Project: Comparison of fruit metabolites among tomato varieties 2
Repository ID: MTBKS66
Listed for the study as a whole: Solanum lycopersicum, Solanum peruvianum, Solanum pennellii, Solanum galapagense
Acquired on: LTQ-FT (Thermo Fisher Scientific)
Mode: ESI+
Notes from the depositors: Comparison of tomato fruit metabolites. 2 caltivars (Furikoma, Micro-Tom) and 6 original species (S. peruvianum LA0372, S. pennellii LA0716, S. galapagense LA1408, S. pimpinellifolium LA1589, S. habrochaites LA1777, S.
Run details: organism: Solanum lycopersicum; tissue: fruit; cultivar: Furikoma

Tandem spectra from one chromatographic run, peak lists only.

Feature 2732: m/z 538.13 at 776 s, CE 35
231.18 / 68
306.14 / 139
317.05 / 51
334.02 / 1000
409.05 / 616
520.17 / 99

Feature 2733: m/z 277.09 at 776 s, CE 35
87.17 / 44
115.07 / 1000
177.24 / 102
235.27 / 134

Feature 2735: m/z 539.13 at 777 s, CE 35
231.17 / 68
232.19 / 81
306.11 / 78
307.17 / 124
334.03 / 528
335.07 / 1000
409.05 / 279
410.15 / 753
521.22 / 198

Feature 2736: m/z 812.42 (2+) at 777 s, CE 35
666.33 / 61
667.20 / 142
680.53 / 435
681.37 / 454
722.73 / 49
723.69 / 149
728.99 / 92
737.15 / 663
737.97 / 1000
789.45 / 254
794.56 / 143
803.15 / 74
1066.46 / 47
1067.46 / 60
1068.54 / 43
1165.49 / 129
1166.51 / 149
1167.50 / 104
1222.57 / 45
1223.59 / 40
1224.53 / 72

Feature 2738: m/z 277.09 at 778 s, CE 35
87.15 / 56
115.12 / 1000
177.16 / 91
235.16 / 173
259.14 / 46

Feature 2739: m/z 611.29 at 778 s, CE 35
195.10 / 140
196.15 / 94
236.19 / 45
237.20 / 54
365.26 / 56
366.30 / 96
367.23 / 81
369.12 / 95
370.18 / 76
397.24 / 331
398.27 / 569
399.26 / 817
437.26 / 65
438.22 / 127
448.16 / 177
449.21 / 631
450.25 / 1000
579.24 / 438
593.33 / 53

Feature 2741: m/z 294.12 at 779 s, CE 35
249.17 / 1000

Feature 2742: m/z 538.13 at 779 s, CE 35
231.19 / 76
306.10 / 153
317.13 / 62
334.11 / 1000
409.01 / 746
520.17 / 121

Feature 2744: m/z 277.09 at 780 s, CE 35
87.15 / 59
115.10 / 1000
175.27 / 48
177.12 / 105
235.22 / 265
259.19 / 56

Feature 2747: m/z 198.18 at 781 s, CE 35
67.17 / 167
69.18 / 439
71.12 / 100
72.22 / 154
79.09 / 161
81.10 / 461
83.09 / 817
85.22 / 83
86.15 / 150
93.18 / 371
95.20 / 325
96.03 / 58
97.07 / 1000
100.18 / 260
107.15 / 618
109.16 / 107
110.11 / 47
111.07 / 377
114.16 / 295
121.19 / 469
124.16 / 62
125.17 / 184
128.22 / 237
135.12 / 107
138.13 / 54
139.25 / 95
152.14 / 41
156.23 / 112
157.17 / 43
163.14 / 138
180.11 / 259
181.23 / 54

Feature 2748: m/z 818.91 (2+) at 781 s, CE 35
472.27 / 78
666.12 / 145
680.09 / 538
681.04 / 54
722.57 / 153
728.33 / 53
736.49 / 761
737.46 / 65
744.54 / 125
778.02 / 594
778.90 / 76
786.60 / 1000
787.42 / 155
801.03 / 164
802.01 / 74
808.36 / 46
809.51 / 74
994.48 / 115
1065.43 / 173
1066.47 / 61
1136.44 / 43
1164.53 / 337
1165.58 / 245
1166.61 / 47
1221.43 / 122
1222.53 / 59
1358.64 / 76
1359.61 / 42

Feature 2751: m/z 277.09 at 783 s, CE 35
115.15 / 1000
137.18 / 199
175.19 / 128
177.24 / 528
217.44 / 47
219.44 / 44
231.07 / 137
232.17 / 102
235.21 / 963
249.06 / 128
258.46 / 75
259.24 / 178
268.03 / 101

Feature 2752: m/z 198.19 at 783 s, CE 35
67.14 / 196
69.16 / 485
70.06 / 41
71.25 / 138
72.23 / 118
79.10 / 258
81.11 / 421
83.06 / 908
86.11 / 197
93.15 / 369
95.15 / 578
97.14 / 1000
100.09 / 310
107.08 / 594
109.16 / 96
110.23 / 81
111.20 / 296
114.13 / 315
119.87 / 43
121.19 / 549
123.20 / 96
124.15 / 75
125.17 / 254
128.20 / 362
135.05 / 160
138.12 / 93
142.20 / 74
152.09 / 51
156.37 / 96
163.17 / 133
180.17 / 295
181.23 / 69

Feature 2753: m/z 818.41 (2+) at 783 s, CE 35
472.24 / 72
642.34 / 58
665.83 / 159
666.49 / 59
679.99 / 517
687.90 / 54
722.56 / 164
727.65 / 59
736.30 / 383
736.92 / 222
744.54 / 138
777.85 / 394
778.54 / 111
786.59 / 1000
796.13 / 50
800.69 / 109
801.39 / 72
808.49 / 57
994.43 / 93
1065.41 / 177
1066.33 / 67
1136.63 / 49
1164.49 / 429
1165.64 / 197
1221.53 / 151
1222.49 / 62
1358.60 / 72

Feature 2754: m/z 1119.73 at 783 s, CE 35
956.73 / 1000

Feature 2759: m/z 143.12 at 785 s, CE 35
71.15 / 121
97.15 / 134
102.07 / 596
115.13 / 56
122.52 / 315
125.14 / 1000
131.38 / 146

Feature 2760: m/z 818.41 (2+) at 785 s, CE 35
472.25 / 109
571.37 / 47
642.28 / 52
665.96 / 156
670.99 / 59
680.02 / 563
688.00 / 65
722.59 / 186
736.61 / 905
744.55 / 195
777.90 / 475
778.57 / 71
786.55 / 1000
801.06 / 145
809.34 / 40
994.45 / 100
1065.49 / 227
1066.53 / 46
1164.46 / 458
1165.50 / 200
1221.39 / 142
1222.54 / 72
1358.61 / 100
1359.60 / 50

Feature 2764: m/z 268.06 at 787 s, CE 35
136.12 / 1000
202.04 / 84
204.03 / 157
212.09 / 80
227.08 / 68
239.91 / 504
249.76 / 91

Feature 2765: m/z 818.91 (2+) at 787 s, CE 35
455.30 / 50
472.22 / 102
571.36 / 44
642.41 / 53
665.77 / 95
666.57 / 93
680.03 / 579
688.10 / 111
722.64 / 127
736.27 / 422
736.94 / 331
744.59 / 182
764.43 / 45
778.04 / 644
778.93 / 60
786.62 / 1000
787.49 / 171
801.07 / 197
801.93 / 67
808.43 / 84
994.41 / 114
995.36 / 42
1065.39 / 157
1066.45 / 77
1136.55 / 46
1164.46 / 382
1165.46 / 209
1166.49 / 59
1221.63 / 147
1222.66 / 78
1358.55 / 68
1359.60 / 41

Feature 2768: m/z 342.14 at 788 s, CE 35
180.13 / 1000

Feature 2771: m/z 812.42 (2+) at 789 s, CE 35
666.37 / 97
667.33 / 95
680.26 / 193
681.12 / 472
681.99 / 65
722.76 / 48
723.73 / 142
729.12 / 49
736.77 / 236
737.71 / 1000
738.48 / 209
789.43 / 270
794.98 / 110
802.87 / 41
1067.52 / 62
1068.59 / 44
1165.51 / 74
1166.50 / 127
1167.55 / 98
1223.52 / 44
1224.52 / 63

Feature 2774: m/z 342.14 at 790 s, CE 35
180.08 / 1000

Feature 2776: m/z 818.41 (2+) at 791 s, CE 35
472.27 / 65
571.30 / 55
666.09 / 126
679.98 / 430
688.03 / 72
722.57 / 121
727.98 / 52
736.36 / 539
736.97 / 228
744.44 / 173
777.88 / 405
778.52 / 114
786.58 / 1000
800.69 / 95
801.61 / 103
808.41 / 59
809.32 / 54
994.49 / 91
995.47 / 40
1065.41 / 148
1066.51 / 59
1164.50 / 417
1165.61 / 153
1221.46 / 95
1222.40 / 59
1358.58 / 85

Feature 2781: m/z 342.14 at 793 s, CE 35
180.11 / 1000
274.08 / 42

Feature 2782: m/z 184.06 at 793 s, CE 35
166.07 / 1000

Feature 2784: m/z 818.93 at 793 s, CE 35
308.28 / 71
415.25 / 46
455.22 / 60
472.35 / 128
473.29 / 46
571.20 / 104
642.42 / 49
666.03 / 223
671.15 / 65
679.81 / 593
680.49 / 594
687.90 / 142
688.70 / 51
699.12 / 40
722.52 / 134
723.41 / 42
727.21 / 40
728.29 / 74
730.67 / 56
736.25 / 747
737.01 / 749
744.58 / 299
764.23 / 49
769.61 / 107
777.82 / 538
778.60 / 540
786.37 / 976
787.06 / 1000
801.00 / 377
801.92 / 81
808.31 / 104
809.55 / 116

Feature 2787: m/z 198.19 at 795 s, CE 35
67.15 / 180
69.13 / 554
71.17 / 158
72.13 / 194
79.16 / 223
81.12 / 516
83.14 / 977
86.16 / 205
93.05 / 386
95.17 / 448
97.10 / 1000
100.16 / 295
107.15 / 604
109.18 / 140
111.18 / 437
114.09 / 368
121.12 / 579
125.11 / 255
128.25 / 345
135.24 / 176
139.20 / 117
156.30 / 156
163.20 / 157
180.12 / 180
189.11 / 51

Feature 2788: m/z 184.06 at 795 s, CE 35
166.07 / 1000

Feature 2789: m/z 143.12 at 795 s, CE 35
71.10 / 78
97.17 / 125
102.08 / 662
107.16 / 45
115.08 / 51
122.61 / 337
125.16 / 1000
134.14 / 41

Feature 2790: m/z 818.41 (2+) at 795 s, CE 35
455.19 / 47
472.25 / 103
571.25 / 68
642.36 / 101
665.75 / 139
666.41 / 118
680.01 / 674
687.92 / 113
722.65 / 190
727.75 / 51
736.44 / 1000
744.30 / 122
745.02 / 68
764.51 / 43
777.76 / 479
778.45 / 228
786.37 / 805
787.01 / 393
795.91 / 114
800.68 / 65
801.42 / 142
808.43 / 52
994.39 / 100
1065.40 / 177
1066.45 / 155
1136.61 / 72
1164.46 / 516
1165.51 / 248
1221.54 / 213
1222.52 / 89
1358.49 / 118
1359.61 / 77
